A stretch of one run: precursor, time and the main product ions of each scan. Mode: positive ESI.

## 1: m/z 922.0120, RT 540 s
peaks = [
    (137.1396,6),
    (139.0746,6),
    (225.0429,6),
    (239.2314,6),
    (284.8140,4),
    (285.2356,18),
    (299.2614,9),
    (313.2691,30),
    (314.2652,7),
    (322.2584,5),
    (337.1119,4),
    (355.0692,5),
    (371.3222,5),
    (392.0410,5),
    (471.3399,4),
    (523.4219,7),
    (523.4684,17),
    (528.3069,5),
    (537.4849,7),
    (580.1990,5),
    (592.5186,4),
    (879.1117,4),
    (922.0103,100)
]

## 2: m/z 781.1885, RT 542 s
peaks = [
    (149.0466,3),
    (167.0584,8),
    (169.0508,3),
    (223.0632,20),
    (224.0661,10),
    (225.0445,11),
    (226.0427,6),
    (239.0950,4),
    (281.0465,3),
    (285.0078,12),
    (286.0125,6),
    (287.0060,9),
    (297.0865,3),
    (299.0595,19),
    (300.0620,8),
    (301.0569,12),
    (302.0573,5),
    (304.0145,3),
    (305.0183,4),
    (355.0697,32),
    (356.0661,16),
    (357.0639,32),
    (358.0686,7),
    (359.0324,10),
    (360.0289,14),
    (361.0269,12),
    (362.0220,5),
    (371.0945,7),
    (373.0961,9),
    (374.0949,4),
    (429.1003,4),
    (430.0836,5),
    (431.0957,5),
    (447.1202,4),
    (537.4799,3),
    (781.1890,100)
]

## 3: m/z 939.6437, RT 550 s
peaks = [
    (123.1240,1),
    (125.1353,2),
    (127.0428,2),
    (137.1354,3),
    (139.0747,1),
    (145.0503,2),
    (177.0904,1),
    (194.0892,1),
    (207.2086,1),
    (222.2302,1),
    (239.2441,2),
    (285.2421,15),
    (286.2446,1),
    (295.1592,1),
    (299.1879,3),
    (299.2567,100),
    (300.2017,1),
    (300.2609,18),
    (301.2636,1),
    (313.2723,95),
    (314.2777,17),
    (315.2784,5),
    (327.1972,1),
    (327.2909,11),
    (328.2969,2),
    (341.3053,1),
    (383.2763,1),
    (442.2214,1),
    (445.3620,1),
    (489.2124,1),
    (537.4860,79),
    (538.4898,28),
    (539.4986,7),
    (540.5110,2),
    (585.2003,1),
    (939.6313,1)
]

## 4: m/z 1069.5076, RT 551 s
peaks = [
    (266.0491,4),
    (274.0983,4),
    (537.5015,4),
    (631.3144,5),
    (635.3030,3),
    (645.3058,5),
    (645.3566,10),
    (646.3500,5),
    (648.2936,5),
    (655.1567,4),
    (673.3846,6),
    (685.3317,4),
    (899.5757,4),
    (901.4354,4),
    (901.4782,5),
    (901.5879,100),
    (902.5095,6),
    (902.5963,40),
    (903.5892,7),
    (903.6288,12),
    (904.5900,7),
    (905.6050,5),
    (1067.1716,3)
]

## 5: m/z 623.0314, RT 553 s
peaks = [
    (125.9945,4),
    (245.9380,4),
    (269.9343,6),
    (287.9488,7),
    (289.9419,7),
    (290.9311,4),
    (291.9398,4),
    (292.9237,3),
    (309.9537,4),
    (311.9490,3),
    (329.9576,5),
    (331.9520,11),
    (333.9484,5),
    (349.9614,5),
    (351.9562,11),
    (352.9473,3),
    (353.9525,8),
    (373.9628,5),
    (391.9749,3),
    (393.9679,22),
    (395.9682,4),
    (413.9744,13),
    (414.9745,3),
    (415.9698,13),
    (455.9832,20),
    (456.9878,3),
    (457.9848,8),
    (475.9932,21),
    (477.9881,37),
    (478.9896,5),
    (496.0014,3),
    (540.0045,100),
    (541.0072,12),
    (558.0153,34),
    (559.0179,5),
    (623.0301,78)
]

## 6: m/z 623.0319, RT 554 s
peaks = [
    (204.9738,4),
    (245.9346,3),
    (247.9342,3),
    (248.9772,4),
    (269.9345,5),
    (287.9478,7),
    (289.9420,8),
    (290.9246,4),
    (291.9401,5),
    (309.9512,5),
    (311.9449,6),
    (329.9558,4),
    (331.9535,15),
    (333.9461,6),
    (351.9566,9),
    (352.9416,4),
    (353.9517,6),
    (373.9612,6),
    (391.9749,5),
    (393.9682,27),
    (394.9689,3),
    (395.9671,5),
    (411.9836,4),
    (413.9732,17),
    (415.9711,15),
    (416.9648,4),
    (455.9846,27),
    (457.9855,8),
    (475.9943,27),
    (477.9859,38),
    (478.9881,6),
    (540.0046,100),
    (541.0110,10),
    (558.0173,31),
    (559.0169,4),
    (623.0317,82)
]

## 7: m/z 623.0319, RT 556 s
peaks = [
    (125.9946,4),
    (245.9397,4),
    (269.9344,6),
    (274.9330,4),
    (287.9430,6),
    (288.9322,4),
    (289.9438,5),
    (290.9255,4),
    (291.9390,5),
    (309.9514,4),
    (329.9564,5),
    (331.9515,12),
    (333.9474,7),
    (349.9620,3),
    (351.9593,11),
    (352.9380,4),
    (353.9547,4),
    (371.9676,4),
    (391.9713,5),
    (393.9680,23),
    (395.9647,4),
    (413.9758,15),
    (415.9707,17),
    (416.9557,4),
    (455.9857,19),
    (457.9805,6),
    (475.9895,27),
    (476.9955,3),
    (477.9879,40),
    (478.9791,5),
    (493.9996,3),
    (540.0054,100),
    (541.0065,13),
    (558.0142,32),
    (559.0207,5),
    (623.0310,79)
]

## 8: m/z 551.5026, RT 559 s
peaks = [
    (95.0902,20),
    (97.0699,7),
    (109.0690,6),
    (109.1055,38),
    (111.1130,12),
    (123.1169,8),
    (135.1182,5),
    (138.1413,6),
    (139.1147,7),
    (164.0863,6),
    (165.1673,6),
    (179.1779,6),
    (183.1821,5),
    (193.0819,6),
    (198.1304,7),
    (207.2129,15),
    (208.2138,7),
    (219.1751,8),
    (223.1396,5),
    (225.1551,6),
    (225.2125,7),
    (236.2468,9),
    (239.2487,5),
    (251.0900,5),
    (253.1448,7),
    (277.1602,6),
    (281.2944,5),
    (300.3412,6),
    (354.1472,6),
    (378.8148,8),
    (551.5046,100)
]

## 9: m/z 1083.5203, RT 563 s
peaks = [
    (189.1080,3),
    (191.0969,3),
    (259.1618,4),
    (293.0877,3),
    (373.9278,3),
    (476.7355,3),
    (550.9011,4),
    (631.3323,4),
    (645.3393,5),
    (673.3727,4),
    (915.3544,4),
    (915.6052,100),
    (915.8036,5),
    (916.5051,4),
    (916.6072,39),
    (917.6000,15),
    (918.6334,5),
    (919.5506,3)
]

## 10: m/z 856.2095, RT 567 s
peaks = [
    (95.0943,13),
    (167.0550,18),
    (181.0837,16),
    (190.8976,10),
    (193.0866,9),
    (194.9687,12),
    (195.0037,52),
    (225.0460,12),
    (226.0769,10),
    (245.9502,10),
    (279.1205,9),
    (285.0006,27),
    (287.0028,31),
    (299.0626,19),
    (300.0603,13),
    (301.0678,16),
    (353.2746,12),
    (355.0692,35),
    (356.0780,11),
    (357.0640,56),
    (358.0587,18),
    (359.0351,16),
    (360.0292,11),
    (361.0262,28),
    (371.1001,23),
    (374.1047,17),
    (376.1044,13),
    (404.8469,10),
    (411.1632,10),
    (431.0795,13),
    (432.0914,10),
    (479.2928,11),
    (565.5117,18),
    (635.3386,10),
    (711.4140,11),
    (856.2161,100)
]

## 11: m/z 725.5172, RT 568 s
peaks = [
    (95.0910,4),
    (111.1206,4),
    (112.0461,3),
    (123.0518,3),
    (123.1179,5),
    (127.0395,3),
    (137.1107,3),
    (181.0791,3),
    (211.2077,4),
    (223.0934,3),
    (285.2360,7),
    (286.2406,6),
    (297.2391,7),
    (313.2713,18),
    (341.2640,4),
    (369.3155,4),
    (440.1874,3),
    (447.2876,3),
    (469.2712,26),
    (470.2619,3),
    (483.2880,7),
    (495.2663,5),
    (497.3041,10),
    (498.3091,5),
    (535.4703,4),
    (551.4727,5),
    (551.5115,5),
    (552.5156,3),
    (553.4808,10),
    (559.3947,5),
    (647.4169,3),
    (648.4308,4),
    (685.4260,4),
    (686.4278,3),
    (686.4653,3),
    (725.5184,100)
]

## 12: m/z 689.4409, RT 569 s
peaks = [
    (95.0893,6),
    (109.1067,5),
    (120.9682,3),
    (123.0838,3),
    (156.0490,4),
    (188.9122,2),
    (190.9098,3),
    (191.9025,4),
    (194.9540,2),
    (195.0027,100),
    (195.1383,3),
    (196.0096,4),
    (208.9070,3),
    (223.0933,2),
    (245.0066,3),
    (268.2581,3),
    (306.1406,2),
    (311.1499,3),
    (319.1911,4),
    (330.1435,2),
    (351.1565,2),
    (361.1888,3),
    (384.1613,3),
    (450.9848,3),
    (462.2274,5),
    (495.4385,10),
    (496.4409,3),
    (517.4111,4),
    (537.4839,17),
    (551.5097,21),
    (552.4921,3),
    (615.4084,2),
    (622.0323,3),
    (685.5476,3),
    (686.4351,5),
    (687.5670,3)
]

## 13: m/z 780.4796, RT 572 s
peaks = [
    (128.0580,3),
    (147.1175,5),
    (166.9892,4),
    (168.0612,4),
    (174.0325,3),
    (175.0241,4),
    (193.0808,4),
    (198.9673,4),
    (216.9970,4),
    (218.1973,4),
    (223.2123,5),
    (281.0456,4),
    (284.8319,4),
    (325.1318,3),
    (331.1857,4),
    (339.1677,4),
    (344.1314,4),
    (355.1734,4),
    (357.0693,4),
    (371.0979,3),
    (400.1953,11),
    (401.2032,4),
    (412.2466,4),
    (434.1833,3),
    (435.1922,4),
    (456.2709,14),
    (490.2543,4),
    (531.3412,3),
    (537.4940,3),
    (565.5123,6),
    (721.4938,5),
    (725.4159,4),
    (725.4882,5),
    (725.5270,12),
    (734.4619,3),
    (780.4803,100)
]

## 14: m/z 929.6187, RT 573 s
peaks = [
    (111.1222,1),
    (179.1418,1),
    (195.0042,1),
    (285.2414,1),
    (299.2569,2),
    (300.2647,1),
    (313.2701,2),
    (314.2737,1),
    (325.2451,1),
    (327.2910,2),
    (328.2973,1),
    (329.2895,1),
    (341.3027,2),
    (342.3020,1),
    (343.3065,1),
    (345.9719,1),
    (355.3094,1),
    (365.1094,1),
    (369.1680,1),
    (419.0479,1),
    (445.3026,1),
    (566.5350,2),
    (568.5352,1),
    (631.3165,1),
    (645.3403,7),
    (646.3564,2),
    (659.3035,1),
    (659.3619,3),
    (660.3571,1),
    (673.3229,1),
    (673.3788,1),
    (674.3851,1),
    (687.4015,2),
    (688.3823,1),
    (927.5269,1),
    (929.6201,100)
]

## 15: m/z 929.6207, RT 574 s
peaks = [
    (123.0411,1),
    (127.0384,1),
    (145.0489,1),
    (157.0833,1),
    (194.9942,1),
    (196.0071,1),
    (197.0831,1),
    (198.9749,1),
    (255.0731,1),
    (299.0608,1),
    (299.2537,1),
    (313.2729,2),
    (327.2906,1),
    (328.2972,1),
    (341.3031,2),
    (342.3058,1),
    (343.2977,1),
    (355.0712,1),
    (399.2585,1),
    (565.5240,1),
    (566.5266,1),
    (631.3193,1),
    (645.2788,1),
    (645.3417,6),
    (646.3481,2),
    (659.3646,3),
    (660.3706,2),
    (673.3838,1),
    (674.3848,1),
    (687.2932,1),
    (687.3835,2),
    (688.3277,1),
    (688.4070,1),
    (767.4752,1),
    (929.6196,100)
]

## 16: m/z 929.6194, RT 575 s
peaks = [
    (124.0930,2),
    (143.0224,2),
    (145.0536,1),
    (195.0032,8),
    (219.0880,2),
    (223.0663,2),
    (237.1096,2),
    (261.0264,2),
    (299.2574,3),
    (300.2589,1),
    (309.3291,2),
    (313.2698,2),
    (319.1808,2),
    (323.1595,2),
    (327.3336,2),
    (341.3031,2),
    (342.3121,2),
    (357.0750,2),
    (381.2031,2),
    (386.1993,2),
    (405.2651,2),
    (565.5253,2),
    (597.4455,2),
    (603.4493,2),
    (613.4435,2),
    (644.4504,1),
    (645.3441,8),
    (646.3934,2),
    (653.2832,1),
    (659.3596,4),
    (660.3621,2),
    (673.3883,2),
    (687.3925,2),
    (688.4083,1),
    (767.5749,2),
    (929.6229,100)
]

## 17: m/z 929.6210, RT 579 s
peaks = [
    (123.0407,1),
    (145.0510,1),
    (211.1005,1),
    (299.2565,1),
    (300.2597,1),
    (328.2964,1),
    (341.3071,2),
    (342.3062,2),
    (347.0922,1),
    (365.0986,1),
    (381.8192,1),
    (405.1278,1),
    (565.5097,1),
    (566.5289,1),
    (567.5164,1),
    (579.4687,1),
    (593.4816,1),
    (631.3083,1),
    (633.3464,1),
    (645.3473,9),
    (646.3488,3),
    (647.3486,1),
    (659.3585,1),
    (673.3837,2),
    (687.3009,1),
    (687.3900,5),
    (688.3888,1),
    (929.6192,100)
]

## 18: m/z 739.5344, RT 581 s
peaks = [
    (98.0738,4),
    (111.0873,6),
    (113.0774,4),
    (123.1122,4),
    (151.1458,6),
    (181.0868,5),
    (187.0829,8),
    (195.0089,4),
    (198.9751,4),
    (207.2084,4),
    (243.2227,5),
    (255.1241,4),
    (299.0655,5),
    (299.2694,4),
    (313.2751,5),
    (314.2953,4),
    (319.2193,4),
    (344.9642,4),
    (359.0214,5),
    (359.1716,5),
    (395.3068,4),
    (462.3289,4),
    (483.2858,22),
    (497.3051,11),
    (523.4612,4),
    (565.3394,4),
    (736.4872,8),
    (739.5275,100)
]

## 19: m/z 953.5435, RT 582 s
peaks = [
    (107.0537,14),
    (108.0566,4),
    (149.0632,15),
    (163.1121,32),
    (164.1112,5),
    (203.0919,3),
    (205.1230,24),
    (267.1254,6),
    (353.1756,3),
    (415.1154,3),
    (415.1747,18),
    (416.1795,8),
    (471.2309,6),
    (472.2433,6),
    (527.2974,6),
    (563.1461,7),
    (563.2286,100),
    (564.2308,46),
    (565.2343,14),
    (619.2898,52),
    (620.2958,29),
    (621.2830,5),
    (675.2796,4),
    (675.3468,42),
    (676.3566,20),
    (677.3673,5),
    (711.2926,7),
    (712.2977,7),
    (729.2915,6),
    (730.2969,3),
    (731.3511,3),
    (731.4164,36),
    (732.4200,25),
    (733.4299,5),
    (767.3322,5),
    (824.4019,4)
]

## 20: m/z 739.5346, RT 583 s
peaks = [
    (96.0593,5),
    (109.0370,5),
    (110.0380,5),
    (123.0441,5),
    (124.0842,5),
    (133.0950,6),
    (135.1236,4),
    (144.0844,4),
    (145.0498,9),
    (163.0725,4),
    (211.2133,4),
    (222.2141,6),
    (287.0183,4),
    (311.1439,5),
    (317.1978,5),
    (319.2098,4),
    (329.2891,6),
    (395.3068,4),
    (401.2118,5),
    (403.1464,5),
    (415.0444,5),
    (458.9368,7),
    (483.2915,35),
    (484.2896,10),
    (497.2447,6),
    (497.3166,14),
    (498.3113,9),
    (499.3212,4),
    (511.3241,5),
    (629.5807,6),
    (739.5353,100)
]

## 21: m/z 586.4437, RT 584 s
peaks = [
    (105.0757,15),
    (125.9873,12),
    (135.0591,16),
    (156.0994,16),
    (174.9571,12),
    (176.0852,12),
    (183.0327,17),
    (204.9816,15),
    (213.0060,13),
    (216.9985,12),
    (242.1133,12),
    (273.1748,12),
    (281.0657,14),
    (283.3031,12),
    (284.2866,26),
    (299.2561,29),
    (300.2900,14),
    (307.1461,18),
    (312.2933,15),
    (346.2770,16),
    (369.1883,16),
    (399.1670,14),
    (411.9734,12),
    (418.2513,29),
    (427.2440,37),
    (474.3139,42),
    (474.3436,25),
    (475.3140,14),
    (481.2377,13),
    (489.3886,23),
    (514.3712,14),
    (528.3855,12),
    (529.3911,24),
    (531.3715,23),
    (558.0178,36),
    (586.4518,100)
]

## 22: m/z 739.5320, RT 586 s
peaks = [
    (97.0330,2),
    (109.0308,2),
    (109.1034,2),
    (123.0421,1),
    (127.0409,2),
    (145.0553,1),
    (176.0375,1),
    (176.0847,2),
    (178.0623,1),
    (178.0854,1),
    (185.0424,2),
    (191.1073,2),
    (201.0725,2),
    (203.0544,2),
    (241.0751,2),
    (243.0808,1),
    (251.1506,1),
    (299.2565,5),
    (300.2609,3),
    (313.2710,2),
    (341.3030,1),
    (381.1513,1),
    (461.3123,5),
    (469.2765,3),
    (483.2929,24),
    (484.2991,6),
    (497.2403,1),
    (497.3091,15),
    (498.3098,2),
    (511.3239,2),
    (565.5148,1),
    (569.3868,2),
    (577.4878,1),
    (591.3605,1),
    (736.5136,2),
    (739.5350,100)
]

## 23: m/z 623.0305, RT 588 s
peaks = [
    (149.0991,11),
    (191.1062,7),
    (192.1103,5),
    (201.1611,17),
    (219.1006,5),
    (229.1566,32),
    (230.1623,5),
    (231.1761,7),
    (233.1154,5),
    (245.9431,5),
    (247.1706,18),
    (247.9352,6),
    (257.1531,9),
    (275.1620,28),
    (287.9485,6),
    (289.9390,9),
    (329.9581,8),
    (331.9516,19),
    (351.9628,10),
    (352.9439,5),
    (373.9621,7),
    (393.9692,26),
    (411.9745,5),
    (413.9698,20),
    (415.9623,13),
    (416.9556,5),
    (455.9868,20),
    (457.9806,8),
    (475.9924,25),
    (477.9864,38),
    (478.9902,7),
    (517.4639,14),
    (540.0055,100),
    (541.0095,15),
    (558.0173,29),
    (623.0300,85)
]

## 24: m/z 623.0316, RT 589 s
peaks = [
    (125.9923,5),
    (204.9733,3),
    (229.1573,5),
    (245.9339,5),
    (257.1551,6),
    (269.9426,4),
    (275.1653,7),
    (287.9413,6),
    (289.9427,9),
    (290.9347,5),
    (291.9408,6),
    (292.9258,4),
    (309.9444,4),
    (311.9493,4),
    (331.9508,20),
    (333.9483,4),
    (349.9630,6),
    (351.9570,12),
    (352.9462,6),
    (354.9437,5),
    (391.9698,3),
    (393.9697,22),
    (395.9669,5),
    (411.9758,5),
    (413.9753,20),
    (415.9710,22),
    (455.9845,22),
    (457.9890,5),
    (475.9913,23),
    (477.9869,34),
    (478.9867,6),
    (539.9473,4),
    (540.0053,100),
    (541.0109,6),
    (558.0129,26),
    (623.0336,76)
]

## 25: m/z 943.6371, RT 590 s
peaks = [
    (123.0462,5),
    (125.0253,5),
    (174.1578,5),
    (190.9008,5),
    (194.9967,5),
    (210.9865,5),
    (253.1357,5),
    (259.1237,4),
    (264.1670,4),
    (281.1428,5),
    (283.0829,7),
    (284.1076,4),
    (347.0911,5),
    (356.3268,5),
    (360.2157,5),
    (367.2105,5),
    (379.1807,11),
    (381.1560,6),
    (381.1825,6),
    (383.2702,5),
    (385.1765,5),
    (398.1912,7),
    (411.7776,5),
    (437.1821,5),
    (456.2076,4),
    (489.9052,5),
    (535.4361,5),
    (551.7363,5),
    (586.4462,7),
    (607.4811,9),
    (663.4785,5),
    (672.4575,5),
    (673.3455,7),
    (701.4017,5),
    (736.4958,5),
    (943.6355,100)
]

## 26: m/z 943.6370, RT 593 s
peaks = [
    (109.1049,4),
    (122.0581,3),
    (140.0700,3),
    (145.0521,3),
    (190.9077,3),
    (191.9037,4),
    (194.9980,3),
    (209.0540,3),
    (214.2012,3),
    (220.0346,3),
    (221.1297,4),
    (223.0744,4),
    (259.0536,4),
    (264.1180,4),
    (291.2380,3),
    (299.2517,6),
    (328.2853,3),
    (355.3235,4),
    (356.3303,5),
    (358.1143,3),
    (369.3324,4),
    (370.1592,4),
    (385.1809,3),
    (432.0948,3),
    (454.2340,3),
    (511.2517,3),
    (511.3930,4),
    (536.4360,3),
    (580.5347,5),
    (631.3116,6),
    (645.3509,9),
    (647.3441,3),
    (676.4288,3),
    (701.3741,3),
    (701.4141,8),
    (943.6315,100)
]

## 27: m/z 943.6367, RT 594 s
peaks = [
    (109.1055,2),
    (197.0573,2),
    (198.9728,2),
    (216.9209,3),
    (253.0348,2),
    (293.0663,2),
    (299.2486,3),
    (317.1581,2),
    (342.3016,2),
    (355.3169,3),
    (360.9976,3),
    (405.1517,2),
    (431.2224,3),
    (523.4762,2),
    (535.4326,4),
    (567.4347,3),
    (579.5112,2),
    (580.5039,2),
    (581.5150,2),
    (607.4860,2),
    (608.4224,3),
    (620.5196,2),
    (631.3449,10),
    (632.3145,6),
    (632.3531,3),
    (633.3239,2),
    (645.3425,8),
    (646.3449,4),
    (647.3771,2),
    (659.3661,4),
    (660.3572,2),
    (701.4023,2),
    (702.4026,4),
    (715.4152,5),
    (738.9418,2),
    (943.6372,100)
]

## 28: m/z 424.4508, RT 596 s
peaks = [
    (102.0907,4),
    (109.1042,3),
    (111.0843,6),
    (123.0451,4),
    (137.0375,4),
    (138.0720,4),
    (148.1097,5),
    (153.0504,3),
    (161.0951,3),
    (166.0522,4),
    (173.0300,3),
    (177.0077,4),
    (179.0674,4),
    (179.1054,4),
    (188.9967,3),
    (191.0171,4),
    (200.1967,4),
    (201.0448,3),
    (208.1119,3),
    (213.1337,3),
    (219.1159,3),
    (228.2458,3),
    (236.0914,4),
    (256.2566,22),
    (257.2662,4),
    (279.1400,3),
    (284.2928,9),
    (307.1491,4),
    (424.4480,100)
]

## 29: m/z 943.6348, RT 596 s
peaks = [
    (111.1222,4),
    (145.9764,5),
    (151.1091,5),
    (165.1630,5),
    (195.0033,6),
    (225.0496,5),
    (231.0070,4),
    (257.1436,4),
    (260.9391,5),
    (280.1556,5),
    (283.1142,5),
    (328.0874,4),
    (379.1719,4),
    (430.2550,4),
    (455.1006,5),
    (469.3732,4),
    (538.4859,5),
    (646.3342,6),
    (715.4426,6),
    (753.5170,7),
    (753.5644,13),
    (754.5571,20),
    (904.3425,4),
    (943.6401,100)
]

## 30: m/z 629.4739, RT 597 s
peaks = [
    (115.9729,2),
    (149.1313,2),
    (151.0774,2),
    (165.1392,3),
    (167.0765,2),
    (175.0815,2),
    (181.0529,2),
    (187.0492,2),
    (193.1547,3),
    (197.0779,3),
    (210.0537,2),
    (223.0587,2),
    (237.0872,2),
    (249.1466,12),
    (252.0945,2),
    (285.0052,2),
    (287.1530,2),
    (289.1508,2),
    (299.2582,4),
    (301.0567,2),
    (323.1728,2),
    (335.1769,2),
    (355.1864,3),
    (356.0662,2),
    (378.1725,4),
    (393.2983,3),
    (403.2010,2),
    (412.1970,2),
    (419.2841,2),
    (461.3364,3),
    (499.2626,2),
    (504.3659,2),
    (559.7150,2),
    (568.4466,2),
    (585.5378,3),
    (629.4731,100)
]

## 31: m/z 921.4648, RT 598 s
peaks = [
    (125.0932,6),
    (181.0886,6),
    (195.0054,5),
    (206.9019,5),
    (235.0950,4),
    (239.0900,7),
    (243.8807,6),
    (251.1259,6),
    (279.1849,6),
    (285.0104,6),
    (309.1912,5),
    (331.9897,5),
    (355.0711,7),
    (359.0226,12),
    (369.1807,5),
    (429.0843,6),
    (430.0799,5),
    (471.2109,6),
    (483.2853,8),
    (497.3041,5),
    (509.2732,6),
    (511.2905,4),
    (528.8995,4),
    (583.4268,12),
    (585.4412,8),
    (753.3108,6),
    (753.3872,6),
    (753.5538,100),
    (754.5543,42),
    (755.5458,6),
    (756.5769,8),
    (882.9326,4),
    (919.1602,7)
]

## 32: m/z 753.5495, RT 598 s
peaks = [
    (125.1321,4),
    (151.1193,4),
    (179.1879,4),
    (190.1646,5),
    (193.0300,4),
    (201.0656,5),
    (211.2049,7),
    (219.0796,4),
    (221.1186,6),
    (275.1521,5),
    (295.1798,4),
    (299.2374,4),
    (303.0704,3),
    (303.1263,4),
    (313.2794,6),
    (376.8197,5),
    (406.1838,4),
    (448.2944,6),
    (461.3037,4),
    (469.2715,7),
    (483.2952,18),
    (484.2868,6),
    (497.2987,19),
    (498.3503,4),
    (505.0609,4),
    (511.3252,12),
    (512.3243,4),
    (555.4573,4),
    (579.5427,4),
    (583.4311,58),
    (584.4416,26),
    (585.4464,9),
    (586.4474,4),
    (587.4556,6),
    (632.4911,4),
    (753.5507,100)
]

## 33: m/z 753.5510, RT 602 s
peaks = [
    (97.0372,4),
    (127.0409,3),
    (185.0474,3),
    (203.0462,2),
    (231.0052,3),
    (239.1236,3),
    (247.1299,3),
    (257.2331,3),
    (267.1315,3),
    (277.1006,3),
    (281.1265,3),
    (282.1395,3),
    (284.0776,2),
    (285.2416,4),
    (299.2594,5),
    (320.2469,3),
    (325.0409,3),
    (333.1219,3),
    (380.1835,3),
    (397.1412,3),
    (469.2701,8),
    (470.2800,3),
    (483.2855,13),
    (484.2805,4),
    (490.3358,3),
    (497.3011,8),
    (498.2974,3),
    (511.3133,7),
    (521.2434,3),
    (525.3434,4),
    (537.2519,3),
    (552.4941,4),
    (583.4203,7),
    (584.4246,3),
    (695.5728,3),
    (753.5483,100)
]

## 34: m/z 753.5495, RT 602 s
peaks = [
    (145.0516,7),
    (152.0450,3),
    (167.1885,3),
    (199.0672,3),
    (203.0541,4),
    (211.2129,3),
    (216.9666,3),
    (216.9904,3),
    (267.1142,3),
    (275.1352,3),
    (283.1496,2),
    (285.2411,5),
    (313.2430,3),
    (313.2810,3),
    (325.1576,3),
    (327.2234,3),
    (328.2923,3),
    (341.3037,3),
    (356.1842,3),
    (369.1868,5),
    (428.1906,3),
    (445.1481,3),
    (462.0900,2),
    (469.2769,10),
    (473.0628,4),
    (483.2886,15),
    (497.3089,9),
    (501.2563,3),
    (511.3351,6),
    (513.3230,3),
    (525.3375,11),
    (526.3787,3),
    (583.4341,5),
    (584.4035,3),
    (585.4332,5),
    (753.5468,100)
]

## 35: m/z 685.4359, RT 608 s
peaks = [
    (117.0753,6),
    (121.0632,5),
    (128.9590,5),
    (133.0902,5),
    (137.0600,6),
    (166.0485,7),
    (172.1211,7),
    (192.0725,6),
    (193.0853,5),
    (195.0033,23),
    (197.0774,6),
    (199.1389,7),
    (201.0440,5),
    (222.1097,8),
    (251.1309,6),
    (254.1276,6),
    (259.0696,6),
    (271.1220,6),
    (283.0914,6),
    (283.1158,7),
    (295.0938,5),
    (301.2781,5),
    (309.1639,7),
    (311.1448,5),
    (330.9825,5),
    (342.2994,6),
    (495.4325,7),
    (549.4576,7),
    (550.4270,7),
    (600.2473,5),
    (681.2484,5),
    (685.4377,100)
]

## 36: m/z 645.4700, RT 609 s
peaks = [
    (95.0857,6),
    (134.8593,4),
    (140.0686,6),
    (168.1011,5),
    (177.0898,4),
    (214.1519,5),
    (223.0689,8),
    (223.0957,14),
    (237.1030,5),
    (238.9113,6),
    (251.0901,5),
    (287.1932,4),
    (291.1283,6),
    (305.1359,5),
    (311.1784,4),
    (372.8739,5),
    (432.1867,4),
    (477.3654,4),
    (499.3448,6),
    (510.3979,5),
    (514.3611,15),
    (515.3632,8),
    (521.4188,6),
    (523.4792,8),
    (543.4052,100),
    (544.4157,41),
    (545.4152,11),
    (546.4112,4),
    (569.2131,4),
    (575.4402,5),
    (585.5200,4),
    (587.4868,5),
    (591.2959,5),
    (643.4538,14),
    (643.5338,12),
    (645.4717,73)
]

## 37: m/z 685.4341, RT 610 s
peaks = [
    (99.0464,6),
    (109.1074,5),
    (123.0413,6),
    (125.0208,5),
    (153.0894,5),
    (156.9862,6),
    (177.0656,7),
    (195.0038,23),
    (198.0919,7),
    (211.0577,6),
    (215.0919,5),
    (225.1096,6),
    (234.1024,5),
    (240.0882,6),
    (271.1142,8),
    (293.1038,7),
    (319.1139,5),
    (401.3816,5),
    (426.1329,6),
    (431.9089,5),
    (458.2707,7),
    (459.0007,5),
    (466.9711,6),
    (475.3322,6),
    (495.4019,5),
    (495.4416,7),
    (549.4528,8),
    (550.4488,10),
    (587.5009,6),
    (619.5031,5),
    (685.4399,100)
]

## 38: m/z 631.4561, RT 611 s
peaks = [
    (109.1054,6),
    (133.0896,8),
    (144.9772,5),
    (177.0856,6),
    (191.0622,8),
    (205.0154,5),
    (223.0979,7),
    (225.0589,6),
    (225.1500,7),
    (274.2621,9),
    (284.9936,6),
    (286.9942,6),
    (301.2020,9),
    (309.1370,7),
    (332.1416,5),
    (355.0399,6),
    (379.1618,6),
    (403.2933,7),
    (523.4797,6),
    (536.0170,6),
    (549.4536,7),
    (563.4046,6),
    (563.4601,100),
    (564.4652,38),
    (566.4932,7),
    (573.4081,16),
    (574.3993,10),
    (575.2751,6),
    (622.0395,15),
    (629.4796,29)
]

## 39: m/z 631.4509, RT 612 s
peaks = [
    (121.0652,6),
    (146.1134,6),
    (173.0087,6),
    (176.9839,8),
    (177.0945,7),
    (179.1011,7),
    (187.0272,5),
    (197.0793,7),
    (203.0197,5),
    (205.0235,6),
    (211.0986,6),
    (217.1261,9),
    (219.0189,7),
    (226.0391,9),
    (235.0651,7),
    (277.1262,6),
    (295.1380,6),
    (296.9805,6),
    (299.0609,8),
    (305.1093,5),
    (310.1674,6),
    (425.2199,6),
    (441.1905,7),
    (481.3701,6),
    (499.3714,9),
    (502.0978,6),
    (561.2834,7),
    (563.4633,100),
    (564.4720,41),
    (573.3791,7),
    (573.4178,9),
    (574.4143,13),
    (576.4283,5),
    (583.3253,6),
    (622.0342,7),
    (629.4614,27)
]

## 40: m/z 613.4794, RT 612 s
peaks = [
    (123.0449,2),
    (167.0585,2),
    (179.0709,3),
    (181.0796,1),
    (189.1538,1),
    (192.1133,2),
    (209.0826,2),
    (231.0220,2),
    (263.1287,1),
    (282.2845,2),
    (299.2595,4),
    (300.0477,2),
    (300.2615,2),
    (304.1632,1),
    (311.2812,2),
    (313.2972,2),
    (317.2064,1),
    (361.1953,7),
    (363.2066,2),
    (543.4421,3),
    (557.4164,3),
    (611.3523,3),
    (613.4799,100)
]

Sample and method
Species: Bacillus subtilis
Mass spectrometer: maXis
Run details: genotype: morphotype T; strain: EA-CB0015
Title: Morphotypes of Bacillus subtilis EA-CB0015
